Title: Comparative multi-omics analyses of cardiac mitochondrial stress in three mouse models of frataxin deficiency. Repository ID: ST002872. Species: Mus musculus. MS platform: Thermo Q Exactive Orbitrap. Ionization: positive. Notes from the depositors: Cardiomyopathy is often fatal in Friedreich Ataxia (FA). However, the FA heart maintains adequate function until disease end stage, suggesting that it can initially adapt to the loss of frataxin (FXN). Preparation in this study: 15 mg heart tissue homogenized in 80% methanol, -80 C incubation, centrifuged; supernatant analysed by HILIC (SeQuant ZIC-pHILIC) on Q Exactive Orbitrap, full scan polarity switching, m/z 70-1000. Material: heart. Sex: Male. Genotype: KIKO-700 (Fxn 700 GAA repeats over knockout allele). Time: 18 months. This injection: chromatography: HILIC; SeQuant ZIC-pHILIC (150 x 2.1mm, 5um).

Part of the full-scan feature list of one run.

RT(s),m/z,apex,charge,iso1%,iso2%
721,510.000,6.7e4,-,-,-
721,394.028,5.5e4,-,-,-
721,274.069,4.9e4,-,-,-
721,597.038,4.7e4,-,-,-
721,165.066,4.6e4,-,-,-
721,368.993,3.9e4,-,-,-
721,156.066,3.9e4,-,-,-
721,443.083,3.9e4,-,-,-
721,711.040,3.6e4,-,-,-
721,358.004,3.3e4,-,-,-
721,304.162,3.1e4,-,-,-
721,696.015,2.7e4,-,-,-
721,348.093,2.6e4,-,-,-
723,517.049,1.9e5,-,-,-
723,302.064,1.4e5,-,-,-
723,116.011,1.3e5,-,-,-
723,539.033,1.3e5,-,-,-
723,320.074,1.1e5,-,-,-
723,425.022,1.1e5,-,-,-
723,455.060,1.0e5,-,-,-
723,231.027,1.0e5,-,-,-
723,205.035,8.9e4,-,-,-
723,276.084,7.9e4,-,-,-
723,257.000,7.9e4,-,-,-
723,250.998,7.8e4,-,-,-
723,372.046,7.3e4,-,-,-
723,658.068,5.8e4,-,-,-
723,181.037,5.7e4,-,-,-
723,225.196,4.9e4,-,-,-
723,312.016,4.8e4,-,-,-
723,263.107,4.7e4,-,-,-
723,417.056,4.5e4,-,-,-
723,727.010,4.2e4,-,-,-
723,353.114,4.2e4,-,-,-
723,544.060,3.5e4,-,-,-
723,689.063,3.3e4,-,-,-
723,212.106,2.8e4,-,-,-
724,220.082,2.7e5,-,-,-
724,253.009,2.0e5,-,-,-
724,327.045,1.7e5,-,-,-
724,218.079,1.7e5,-,-,-
724,255.065,1.6e5,-,-,-
724,184.028,1.5e5,-,-,-
724,284.053,1.2e5,-,-,-
724,293.021,8.2e4,-,-,-
724,155.011,7.4e4,-,-,-
724,235.093,7.3e4,-,-,-
724,248.053,5.8e4,-,-,-
724,305.063,4.7e4,-,-,-
724,176.067,4.6e4,-,-,-
724,368.981,4.2e4,-,-,-
724,680.050,4.1e4,-,-,-
724,356.041,4.0e4,-,-,-
724,277.044,3.7e4,-,-,-
724,120.966,3.6e4,-,-,-
724,477.077,3.4e4,-,-,-
724,292.114,3.3e4,-,-,-
724,270.998,3.2e4,-,-,-
724,524.001,3.1e4,-,-,-
724,212.087,2.9e4,-,-,-
724,183.077,2.7e4,-,-,-
725,337.080,9.7e4,-,-,-
725,390.962,6.6e4,-,-,-
725,174.076,5.7e4,-,-,-
725,187.072,4.8e4,-,-,-
725,142.021,4.7e4,-,-,-
725,566.042,4.4e4,-,-,-
725,446.082,4.0e4,-,-,-
725,356.087,3.2e4,-,-,-
725,185.022,3.2e4,-,-,-
725,173.033,3.1e4,-,-,-
725,151.050,2.7e4,-,-,-
725,161.092,2.6e4,-,-,-
725,163.076,2.6e4,-,-,-
726,191.066,2.2e5,-,-,-
726,701.099,9.8e4,-,-,-
726,386.062,4.5e4,-,-,-
726,732.093,4.3e4,-,-,-
728,244.082,1.8e5,-,-,-
728,450.128,1.4e5,-,-,-
728,508.172,1.0e5,-,-,-
728,582.062,9.2e4,-,-,-
728,89.071,6.0e4,-,-,-
728,324.129,5.5e4,-,-,-
728,296.038,4.7e4,-,-,-
728,158.045,3.7e4,-,-,-
728,142.050,3.4e4,-,-,-
728,754.076,3.2e4,-,-,-
728,173.129,3.2e4,-,-,-
729,176.056,1.7e5,-,-,-
729,191.011,5.1e4,-,-,-
729,209.021,4.9e4,-,-,-
729,223.075,4.4e4,-,-,-
729,274.104,4.4e4,-,-,-
729,339.070,3.4e4,-,-,-
729,197.092,2.4e4,-,-,-
730,497.058,1.1e5,-,-,-
730,334.090,7.3e4,-,-,-
730,466.063,4.4e4,-,-,-
730,771.116,4.1e4,-,-,-
730,477.061,3.7e4,-,-,-
730,191.111,3.0e4,-,-,-
730,227.103,2.7e4,-,-,-
731,406.039,2.4e5,-,-,-
731,384.057,2.3e5,-,-,-
731,262.140,6.7e4,-,-,-
731,261.120,6.5e4,-,-,-
731,152.082,6.1e4,-,-,-
731,198.038,4.3e4,-,-,-
731,464.045,3.8e4,-,-,-
731,519.040,3.4e4,-,-,-
733,212.054,6.0e4,-,-,-
733,195.017,5.8e4,-,-,-
734,342.070,6.9e4,-,-,-
734,210.076,2.6e4,-,-,-
734,175.108,2.3e4,-,-,-
735,260.197,1.0e5,-,-,-
735,213.040,8.9e4,-,-,-
735,536.080,5.4e4,-,-,-
735,559.108,4.8e4,-,-,-
735,136.048,4.0e4,-,-,-
735,285.121,3.9e4,-,-,-
735,519.128,3.7e4,-,-,-
735,194.033,3.5e4,-,-,-
735,290.021,3.0e4,-,-,-
735,564.099,2.9e4,-,-,-
735,558.062,2.9e4,-,-,-
735,158.165,2.6e4,-,-,-
735,343.165,2.5e4,-,-,-
735,203.126,2.5e4,-,-,-
737,234.025,3.5e5,-,-,-
737,337.172,1.5e5,1,16,-
737,445.061,9.8e4,1,24,-
737,468.126,9.0e4,-,-,-
737,375.045,6.5e4,-,-,-
737,423.131,6.4e4,-,-,-
737,347.025,5.1e4,-,-,-
737,516.084,2.9e4,-,-,-
737,398.109,2.5e4,-,-,-
738,216.015,1.5e5,-,-,-
738,114.069,1.2e5,-,-,-
738,322.074,7.2e4,-,-,-
738,639.074,6.7e4,-,-,-
738,194.049,5.6e4,-,-,-
738,456.078,5.5e4,-,-,-
738,237.997,5.1e4,-,-,-
738,114.071,4.6e4,-,-,-
738,262.051,4.1e4,-,-,-
738,296.098,3.4e4,-,-,-
739,327.029,5.9e4,-,-,-
739,452.086,3.4e4,-,-,-
739,478.061,3.4e4,-,-,-
739,142.061,2.6e4,-,-,-
740,159.113,1.6e5,-,-,-
740,222.006,3.4e4,-,-,-
740,183.062,3.2e4,-,-,-
740,122.086,2.6e4,-,-,-
740,130.123,2.4e4,-,-,-
742,615.155,2.0e5,1,26,-
742,389.132,1.8e5,1,15,-
742,262.069,1.3e5,-,-,-
742,279.072,1.0e5,-,-,-
742,637.138,3.8e4,-,-,-
742,291.703,3.7e4,-,-,-
742,819.125,3.4e4,-,-,-
742,569.057,3.2e4,-,-,-
742,286.069,3.2e4,-,-,-
742,472.002,2.7e4,-,-,-
743,177.087,3.1e5,-,-,-
743,450.019,1.6e5,-,-,-
743,267.024,1.0e5,-,-,-
743,263.031,8.5e4,-,-,-
743,333.169,7.4e4,-,-,-
743,237.054,4.1e4,-,-,-
743,652.054,3.6e4,-,-,-
743,749.109,3.5e4,-,-,-
743,309.166,3.2e4,-,-,-
743,207.124,2.9e4,-,-,-
743,315.159,2.7e4,-,-,-
744,335.074,3.3e5,1,11,-
744,625.116,2.4e5,1,18,8
744,630.072,1.5e5,1,22,-
744,131.118,8.3e4,-,-,-
744,422.036,7.9e4,-,-,-
744,405.010,5.1e4,-,-,-
744,560.092,4.9e4,-,-,-
744,199.039,3.7e4,-,-,-
744,180.045,3.5e4,-,-,-
744,289.006,3.4e4,-,-,-
744,207.078,3.4e4,-,-,-
744,195.044,2.7e4,-,-,-
746,469.050,8.5e4,-,-,-
746,393.019,5.8e4,-,-,-
746,270.148,4.5e4,-,-,-
746,357.056,4.2e4,-,-,-
746,161.129,2.5e4,-,-,-
747,205.155,1.1e5,-,-,-
747,162.066,2.5e4,-,-,-
748,346.041,9.8e4,-,-,-
748,484.277,6.8e4,-,-,-
